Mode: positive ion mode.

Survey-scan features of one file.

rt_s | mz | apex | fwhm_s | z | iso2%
922 | 510.501 | 4.6e1 | 10 | - | -
922 | 536.522 | 4.4e1 | 10 | - | -
922 | 524.518 | 3.8e1 | 5 | - | -
922 | 580.582 | 3.0e1 | 10 | - | -
922 | 156.996 | 2.3e1 | 4 | - | -
922 | 167.995 | 2.2e1 | 5 | - | -
922 | 586.550 | 2.1e1 | 3 | - | -
922 | 799.550 | 4.7e1 | 8 | - | -
922 | 145.961 | 4.5e1 | 8 | - | -
922 | 183.972 | 1.9e1 | 4 | - | -
922 | 282.922 | 1.8e1 | 3 | - | -
922 | 656.610 | 1.7e1 | 3 | - | -
923 | 186.981 | 7.4e1 | 8 | - | -
923 | 146.986 | 3.4e1 | 18 | - | -
923 | 588.547 | 3.4e1 | 6 | - | -
923 | 512.519 | 3.4e1 | 10 | - | -
923 | 632.623 | 3.0e1 | 11 | - | -
923 | 556.571 | 2.1e1 | 6 | - | -
923 | 553.571 | 2.0e1 | 6 | - | -
923 | 507.482 | 1.8e1 | 3 | - | -
923 | 241.891 | 4.7e1 | 17 | - | -
923 | 546.507 | 2.9e1 | 5 | - | -
923 | 660.644 | 2.2e1 | 5 | - | -
923 | 511.506 | 2.2e1 | 2 | - | -
923 | 466.437 | 2.0e1 | 5 | - | -
924 | 634.645 | 3.5e1 | 3 | - | -
924 | 582.594 | 3.4e1 | 3 | - | -
924 | 182.196 | 2.4e1 | 14 | - | -
924 | 492.460 | 2.0e1 | 9 | - | -
924 | 354.941 | 1.9e1 | 6 | - | -
924 | 540.559 | 3.3e1 | 7 | - | -
924 | 610.632 | 3.3e1 | 7 | - | -
924 | 574.544 | 3.1e1 | 5 | - | -
924 | 494.474 | 2.9e1 | 7 | - | -
924 | 590.567 | 2.9e1 | 3 | - | -
924 | 658.638 | 1.7e1 | 5 | - | -
924 | 224.991 | 1.6e1 | 5 | - | -
925 | 524.528 | 4.1e1 | 5 | - | -
925 | 800.548 | 3.6e1 | 5 | - | -
925 | 138.980 | 3.4e1 | 9 | - | -
925 | 335.307 | 3.3e1 | 3 | - | -
925 | 163.994 | 3.2e1 | 22 | - | -
925 | 496.499 | 3.0e1 | 5 | - | -
925 | 498.500 | 2.5e1 | 4 | - | -
925 | 637.653 | 1.9e1 | 3 | - | -
925 | 167.991 | 1.6e1 | 8 | - | -
925 | 538.545 | 5.3e1 | 8 | - | -
925 | 522.510 | 4.3e1 | 7 | - | -
925 | 520.487 | 2.6e1 | 7 | - | -
925 | 498.511 | 2.4e1 | 4 | - | -
925 | 507.285 | 2.2e1 | 5 | - | -
925 | 715.209 | 1.8e1 | 4 | - | -
925 | 492.453 | 1.6e1 | 6 | - | -
926 | 733.462 | 6.3e1 | 5 | 1 | -
926 | 534.508 | 3.3e1 | 9 | - | -
926 | 484.496 | 2.8e1 | 3 | - | -
926 | 114.017 | 2.6e1 | 14 | - | -
926 | 567.564 | 2.6e1 | 7 | - | -
926 | 664.668 | 2.3e1 | 10 | - | -
926 | 690.679 | 1.6e1 | 5 | - | -
926 | 927.233 | 1.6e1 | 5 | - | -
926 | 596.620 | 3.6e1 | 6 | - | -
926 | 650.662 | 2.7e1 | 5 | - | -
926 | 537.524 | 2.4e1 | 8 | - | -
926 | 623.643 | 1.8e1 | 5 | - | -
926 | 499.513 | 1.6e1 | 7 | - | -
927 | 158.967 | 4.3e1 | 10 | - | -
927 | 775.481 | 2.1e1 | 4 | - | -
928 | 508.488 | 4.5e1 | 9 | - | -
928 | 579.573 | 3.0e1 | 6 | - | -
928 | 621.627 | 2.4e1 | 4 | - | -
928 | 638.655 | 2.0e1 | 3 | - | -
928 | 612.550 | 1.6e1 | 4 | - | -
928 | 548.515 | 4.2e1 | 4 | - | -
928 | 313.913 | 3.7e1 | 16 | - | -
928 | 245.883 | 3.2e1 | 5 | - | -
928 | 137.969 | 2.3e1 | 3 | - | -
929 | 552.554 | 5.6e1 | 21 | - | -
929 | 729.428 | 4.8e1 | 5 | 1 | -
929 | 799.538 | 4.1e1 | 5 | - | -
929 | 602.566 | 3.0e1 | 14 | - | -
929 | 715.197 | 2.6e1 | 3 | - | -
929 | 628.586 | 2.4e1 | 3 | - | -
929 | 676.667 | 2.2e1 | 8 | - | -
929 | 564.560 | 4.5e1 | 7 | - | -
929 | 632.614 | 3.5e1 | 7 | - | -
929 | 728.501 | 3.1e1 | 11 | - | -
929 | 525.535 | 2.0e1 | 4 | - | -
930 | 620.616 | 5.0e1 | 4 | - | -
930 | 524.519 | 4.0e1 | 4 | - | -
930 | 616.575 | 3.2e1 | 7 | - | -
930 | 624.637 | 2.7e1 | 5 | - | -
930 | 468.455 | 2.4e1 | 5 | - | -
930 | 570.597 | 1.8e1 | 6 | - | -
930 | 354.935 | 1.7e1 | 5 | - | -
930 | 113.968 | 7.3e1 | 44 | - | -
930 | 241.889 | 4.4e1 | 21 | 1 | -
930 | 724.470 | 4.2e1 | 5 | 1 | -
930 | 540.544 | 3.7e1 | 4 | - | -
930 | 563.554 | 3.1e1 | 4 | - | -
930 | 498.512 | 2.7e1 | 5 | - | -
930 | 541.565 | 2.1e1 | 9 | - | -
931 | 423.312 | 7.3e1 | 4 | - | -
931 | 141.001 | 6.3e1 | 10 | - | -
931 | 607.601 | 3.1e1 | 11 | - | -
931 | 163.997 | 2.8e1 | 14 | - | -
931 | 649.662 | 1.9e1 | 4 | - | -
931 | 690.692 | 1.6e1 | 5 | - | -
931 | 610.640 | 3.2e1 | 7 | - | -
931 | 634.631 | 3.0e1 | 12 | - | -
931 | 586.550 | 2.1e1 | 5 | - | -
931 | 640.584 | 1.8e1 | 7 | - | -
932 | 551.541 | 2.6e1 | 11 | - | -
932 | 564.550 | 5.8e1 | 5 | - | -
932 | 338.346 | 4.3e1 | 11 | - | -
932 | 648.645 | 3.1e1 | 9 | - | -
932 | 539.546 | 2.7e1 | 8 | - | -
932 | 549.515 | 2.0e1 | 2 | - | -
932 | 601.556 | 1.8e1 | 8 | - | -
933 | 562.538 | 4.7e1 | 25 | - | -
933 | 606.601 | 4.5e1 | 8 | - | -
933 | 568.583 | 3.5e1 | 8 | - | -
933 | 588.554 | 3.5e1 | 5 | - | -
933 | 565.551 | 3.4e1 | 11 | - | -
933 | 443.337 | 1.9e1 | 3 | - | -
933 | 156.996 | 1.7e1 | 6 | - | -
933 | 668.611 | 1.7e1 | 4 | - | -
933 | 496.494 | 3.3e1 | 5 | - | -
933 | 577.568 | 2.7e1 | 9 | - | -
933 | 300.910 | 2.7e1 | 6 | - | -
933 | 558.508 | 2.4e1 | 7 | - | -
933 | 600.554 | 2.3e1 | 4 | - | -
933 | 531.420 | 2.3e1 | 3 | - | -
933 | 313.262 | 2.2e1 | 4 | - | -
933 | 506.485 | 2.1e1 | 3 | - | -
933 | 553.554 | 2.1e1 | 3 | - | -
933 | 447.260 | 1.6e1 | 7 | - | -
934 | 540.558 | 5.4e1 | 24 | - | -
934 | 590.567 | 4.5e1 | 12 | - | -
934 | 618.602 | 4.0e1 | 14 | - | -
934 | 284.920 | 3.5e1 | 6 | - | -
934 | 138.980 | 3.2e1 | 7 | - | -
934 | 672.649 | 2.6e1 | 4 | - | -
934 | 614.571 | 2.4e1 | 5 | - | -
934 | 110.522 | 2.1e1 | 26 | - | -
934 | 128.953 | 1.7e1 | 3 | - | -
934 | 124.967 | 1.7e1 | 9 | - | -
934 | 565.565 | 3.3e1 | 8 | - | -
934 | 660.652 | 2.5e1 | 6 | - | -
934 | 676.682 | 2.4e1 | 5 | - | -
934 | 621.629 | 1.9e1 | 4 | - | -
934 | 651.677 | 1.9e1 | 5 | - | -
935 | 636.651 | 3.0e1 | 9 | - | -
935 | 117.965 | 2.1e1 | 15 | - | -
935 | 647.646 | 1.5e1 | 5 | - | -
935 | 594.605 | 4.3e1 | 8 | - | -
935 | 622.632 | 3.6e1 | 4 | - | -
935 | 508.493 | 3.5e1 | 12 | - | -
935 | 453.791 | 3.0e1 | 7 | - | -
935 | 567.573 | 3.0e1 | 9 | - | -
935 | 642.612 | 2.1e1 | 5 | - | -
936 | 601.437 | 6.3e1 | 3 | - | -
936 | 560.516 | 2.9e1 | 5 | - | -
936 | 624.644 | 2.7e1 | 4 | - | -
936 | 602.425 | 1.9e1 | 5 | - | -
936 | 548.524 | 5.0e1 | 15 | - | -
936 | 615.409 | 3.9e1 | 6 | - | -
936 | 146.984 | 2.7e1 | 3 | - | -
936 | 103.959 | 2.2e1 | 17 | - | -
937 | 618.436 | 4.9e1 | 5 | - | -
937 | 616.419 | 4.5e1 | 4 | - | -
937 | 633.427 | 3.9e1 | 3 | 1 | -
937 | 649.423 | 2.6e1 | 4 | - | -
937 | 317.217 | 2.5e1 | 3 | - | -
937 | 435.302 | 2.2e1 | 4 | - | -
937 | 451.301 | 1.8e1 | 5 | - | -
937 | 535.514 | 1.6e1 | 3 | - | -
937 | 542.460 | 1.6e1 | 6 | - | -
937 | 339.353 | 6.8e1 | 4 | - | -
937 | 140.998 | 5.9e1 | 10 | - | -
937 | 605.579 | 2.8e1 | 4 | - | -
937 | 100.961 | 2.2e1 | 7 | - | -
937 | 674.672 | 2.0e1 | 4 | - | -
938 | 596.605 | 3.5e1 | 5 | - | -
938 | 146.987 | 3.1e1 | 5 | - | -
938 | 539.537 | 2.7e1 | 6 | - | -
938 | 480.462 | 2.3e1 | 3 | - | -
938 | 658.633 | 2.3e1 | 7 | - | -
938 | 555.570 | 2.2e1 | 9 | - | -
938 | 542.565 | 1.8e1 | 7 | - | -
938 | 140.961 | 1.8e1 | 4 | - | -
938 | 544.491 | 1.7e1 | 7 | - | -
938 | 186.977 | 5.5e1 | 8 | - | -
938 | 510.508 | 4.1e1 | 6 | 1 | -
938 | 522.506 | 3.4e1 | 6 | - | -
938 | 142.993 | 3.3e1 | 10 | - | -
938 | 648.656 | 3.2e1 | 9 | - | -
938 | 407.329 | 3.1e1 | 5 | - | -
938 | 664.672 | 2.3e1 | 3 | - | -
938 | 138.987 | 2.2e1 | 4 | - | -
938 | 586.554 | 1.9e1 | 6 | - | -
938 | 494.812 | 1.9e1 | 8 | - | -
938 | 625.665 | 1.6e1 | 7 | - | -
939 | 566.571 | 6.3e1 | 19 | - | -
939 | 574.539 | 4.3e1 | 17 | 1 | -
939 | 618.588 | 4.2e1 | 5 | - | -
939 | 546.503 | 2.7e1 | 9 | - | -
939 | 141.986 | 6.2e1 | 5 | - | -
939 | 158.968 | 3.6e1 | 3 | - | -
939 | 313.269 | 2.7e1 | 7 | - | -
939 | 549.527 | 2.0e1 | 6 | - | -
939 | 556.586 | 1.9e1 | 4 | - | -
939 | 625.648 | 1.8e1 | 5 | - | -
939 | 631.616 | 1.6e1 | 5 | - | -
940 | 536.518 | 4.5e1 | 6 | - | -
940 | 562.533 | 4.5e1 | 5 | - | -
940 | 182.196 | 2.5e1 | 3 | - | -
940 | 485.280 | 2.3e1 | 4 | - | -
940 | 178.996 | 1.8e1 | 6 | - | -
940 | 538.543 | 5.5e1 | 15 | - | -
940 | 624.652 | 3.2e1 | 8 | - | -
940 | 609.621 | 2.6e1 | 5 | - | -
940 | 595.590 | 2.5e1 | 4 | - | -
940 | 698.650 | 1.8e1 | 6 | - | -
940 | 672.664 | 1.7e1 | 4 | - | -
940 | 357.273 | 1.7e1 | 4 | - | -
940 | 684.661 | 1.6e1 | 6 | - | -
941 | 592.582 | 5.6e1 | 25 | - | -
941 | 616.585 | 3.5e1 | 10 | 1 | -
941 | 484.406 | 3.0e1 | 8 | - | -
941 | 480.457 | 2.3e1 | 8 | - | -
941 | 528.555 | 1.9e1 | 6 | - | -
941 | 928.261 | 1.8e1 | 3 | - | -
941 | 566.564 | 6.4e1 | 5 | - | -
941 | 531.411 | 5.4e1 | 2 | - | -
941 | 243.892 | 5.3e1 | 20 | - | -
941 | 486.268 | 3.7e1 | 11 | - | -
941 | 546.498 | 3.4e1 | 8 | - | -
941 | 145.960 | 3.4e1 | 18 | - | -
941 | 652.680 | 2.7e1 | 4 | - | -
941 | 566.445 | 2.7e1 | 4 | - | -
942 | 580.586 | 5.5e1 | 17 | - | -
942 | 498.509 | 2.8e1 | 11 | - | -
942 | 630.610 | 2.7e1 | 6 | - | -
942 | 678.684 | 2.5e1 | 7 | - | -
942 | 583.610 | 2.3e1 | 5 | - | -
942 | 617.572 | 2.2e1 | 6 | - | -
942 | 354.939 | 1.7e1 | 5 | - | -
942 | 636.644 | 3.7e1 | 15 | - | -
942 | 485.267 | 3.3e1 | 11 | - | -
942 | 644.613 | 2.9e1 | 12 | - | -
942 | 934.639 | 2.8e1 | 10 | - | -
942 | 660.659 | 2.5e1 | 3 | - | -
942 | 686.657 | 1.9e1 | 3 | - | -
942 | 603.573 | 1.9e1 | 4 | - | -
942 | 549.416 | 1.8e1 | 4 | - | -
942 | 587.551 | 1.8e1 | 4 | - | -
942 | 527.531 | 1.6e1 | 4 | - | -
943 | 564.555 | 6.3e1 | 21 | - | -
943 | 576.562 | 5.3e1 | 10 | - | -
943 | 536.525 | 5.2e1 | 17 | - | -
943 | 560.517 | 2.8e1 | 6 | - | -
943 | 782.582 | 2.6e1 | 7 | - | -
943 | 137.972 | 1.9e1 | 5 | - | -
943 | 927.266 | 1.8e1 | 4 | - | -
943 | 413.281 | 1.8e1 | 7 | - | -
943 | 690.700 | 1.6e1 | 4 | - | -
943 | 470.473 | 1.6e1 | 4 | - | -
943 | 552.553 | 6.1e1 | 10 | - | -
943 | 569.587 | 3.3e1 | 8 | - | -
943 | 570.600 | 2.6e1 | 4 | - | -
943 | 676.677 | 2.6e1 | 7 | - | -
943 | 704.697 | 1.9e1 | 6 | - | -
944 | 144.987 | 6.6e1 | 30 | - | -
944 | 632.604 | 4.9e1 | 6 | - | -
944 | 634.638 | 4.0e1 | 6 | - | -
944 | 650.669 | 3.4e1 | 11 | - | -
944 | 563.542 | 3.0e1 | 19 | - | -
944 | 485.770 | 2.5e1 | 7 | - | -
944 | 549.521 | 2.4e1 | 8 | - | -
944 | 487.257 | 1.9e1 | 4 | - | -
944 | 223.992 | 5.2e1 | 8 | - | -
944 | 522.513 | 4.4e1 | 10 | - | -
944 | 565.560 | 2.9e1 | 9 | - | -
944 | 601.439 | 1.9e1 | 5 | - | -
944 | 110.520 | 1.8e1 | 10 | - | -
944 | 661.659 | 1.7e1 | 3 | - | -
945 | 933.645 | 7.3e1 | 11 | - | -
945 | 594.601 | 5.4e1 | 8 | 1 | -
945 | 588.554 | 3.8e1 | 15 | - | -
945 | 581.587 | 2.7e1 | 16 | - | -
945 | 537.524 | 2.6e1 | 9 | - | -
945 | 599.409 | 2.6e1 | 5 | - | -
945 | 117.964 | 1.6e1 | 3 | - | -
945 | 618.598 | 5.3e1 | 11 | - | -
945 | 339.353 | 5.0e1 | 9 | - | -
946 | 566.577 | 6.3e1 | 5 | - | -
946 | 582.598 | 5.1e1 | 3 | - | -
946 | 141.001 | 4.6e1 | 5 | - | -
946 | 648.646 | 3.6e1 | 10 | - | -
946 | 628.594 | 3.1e1 | 7 | - | -
946 | 511.509 | 2.1e1 | 5 | - | -
946 | 633.624 | 2.6e1 | 7 | - | -
946 | 661.643 | 2.0e1 | 3 | - | -
947 | 591.530 | 6.4e1 | 5 | - | -
947 | 550.551 | 4.2e1 | 5 | - | -
947 | 715.202 | 3.3e1 | 11 | - | -
947 | 565.551 | 3.2e1 | 6 | - | -
947 | 975.570 | 3.1e1 | 6 | - | -
947 | 976.595 | 2.8e1 | 4 | - | -
947 | 532.491 | 2.6e1 | 3 | - | -
947 | 638.673 | 2.5e1 | 6 | - | -
947 | 245.884 | 2.5e1 | 15 | - | -
947 | 580.579 | 5.2e1 | 5 | - | -
947 | 568.585 | 4.8e1 | 10 | - | -
947 | 384.357 | 4.2e1 | 6 | - | -
947 | 638.647 | 3.8e1 | 5 | - | -
947 | 526.541 | 3.5e1 | 10 | - | -
947 | 635.616 | 3.2e1 | 7 | - | -
947 | 520.489 | 2.9e1 | 5 | - | -
947 | 970.621 | 2.8e1 | 3 | - | -
947 | 138.990 | 2.2e1 | 5 | - | -
947 | 505.451 | 1.8e1 | 6 | - | -
947 | 458.827 | 1.7e1 | 3 | - | -
947 | 470.483 | 1.7e1 | 5 | - | -
947 | 112.091 | 1.7e1 | 7 | - | -
947 | 617.421 | 1.6e1 | 8 | - | -
947 | 527.551 | 1.6e1 | 5 | - | -
947 | 605.444 | 1.6e1 | 5 | - | -
948 | 590.572 | 5.7e1 | 14 | - | -
948 | 574.536 | 4.0e1 | 37 | - | -
948 | 512.524 | 3.8e1 | 15 | - | -
948 | 339.347 | 3.3e1 | 9 | - | -
948 | 625.432 | 2.9e1 | 3 | - | -
948 | 506.483 | 2.8e1 | 4 | - | -
948 | 601.548 | 2.5e1 | 6 | - | -
948 | 953.563 | 2.0e1 | 5 | - | -
948 | 587.544 | 1.9e1 | 4 | - | -
948 | 630.594 | 4.6e1 | 8 | - | -
948 | 939.596 | 4.0e1 | 3 | - | -
948 | 520.480 | 3.1e1 | 6 | - | -
948 | 300.906 | 3.1e1 | 9 | - | -
948 | 674.658 | 2.7e1 | 3 | - | -
948 | 445.331 | 2.3e1 | 5 | - | -
948 | 727.375 | 2.1e1 | 4 | - | -
948 | 453.790 | 2.0e1 | 6 | - | -
948 | 470.470 | 1.5e1 | 6 | - | -
949 | 413.270 | 2.4e1 | 3 | - | -
949 | 357.265 | 2.2e1 | 7 | - | -
949 | 684.659 | 2.0e1 | 6 | - | -
949 | 341.937 | 3.7e1 | 4 | - | -
949 | 146.987 | 3.4e1 | 8 | - | -
949 | 647.631 | 2.4e1 | 3 | - | -
949 | 140.968 | 2.4e1 | 5 | - | -
949 | 547.515 | 1.6e1 | 6 | - | -
950 | 580.590 | 6.4e1 | 4 | - | -
950 | 223.995 | 5.1e1 | 6 | - | -
950 | 620.616 | 5.0e1 | 23 | - | -
950 | 548.526 | 4.4e1 | 4 | - | -
950 | 624.637 | 3.6e1 | 6 | - | -
950 | 649.649 | 2.3e1 | 8 | - | -
950 | 597.620 | 2.0e1 | 4 | - | -
950 | 518.472 | 2.0e1 | 16 | - | -
950 | 552.550 | 6.8e1 | 4 | 1 | -
950 | 634.628 | 4.5e1 | 12 | - | -
950 | 616.586 | 3.4e1 | 5 | - | -
950 | 614.582 | 3.1e1 | 5 | - | -
950 | 662.658 | 3.1e1 | 7 | - | -
950 | 541.559 | 2.2e1 | 7 | - | -
950 | 535.508 | 1.9e1 | 5 | - | -
951 | 690.687 | 1.6e1 | 3 | - | -
951 | 622.625 | 4.7e1 | 4 | - | -
951 | 565.567 | 3.5e1 | 6 | - | -
951 | 567.578 | 3.4e1 | 9 | - | -
951 | 534.509 | 3.1e1 | 15 | - | -
951 | 652.657 | 2.4e1 | 4 | - | -
951 | 165.993 | 2.4e1 | 5 | - | -
951 | 706.511 | 2.4e1 | 5 | - | -
951 | 407.338 | 2.3e1 | 4 | - | -
951 | 511.502 | 2.0e1 | 8 | - | -
952 | 604.585 | 5.2e1 | 25 | 1 | -
952 | 567.570 | 4.2e1 | 6 | - | -
952 | 672.644 | 2.8e1 | 8 | - | -
952 | 112.093 | 2.5e1 | 4 | - | -
952 | 484.483 | 2.2e1 | 9 | - | -
952 | 527.427 | 2.0e1 | 4 | - | -
952 | 690.492 | 2.0e1 | 4 | - | -
952 | 611.633 | 1.9e1 | 5 | - | -
952 | 616.433 | 1.6e1 | 6 | - | -
952 | 577.554 | 3.4e1 | 23 | - | -
952 | 605.574 | 2.8e1 | 8 | - | -
952 | 158.966 | 2.4e1 | 7 | - | -
952 | 163.994 | 2.3e1 | 11 | - | -
952 | 933.633 | 2.0e1 | 7 | - | -
953 | 618.603 | 5.7e1 | 6 | - | -
953 | 582.607 | 3.9e1 | 6 | - | -
953 | 607.600 | 3.5e1 | 9 | - | -
953 | 413.286 | 2.2e1 | 4 | - | -
953 | 569.594 | 2.1e1 | 4 | - | -
953 | 615.556 | 1.8e1 | 6 | - | -
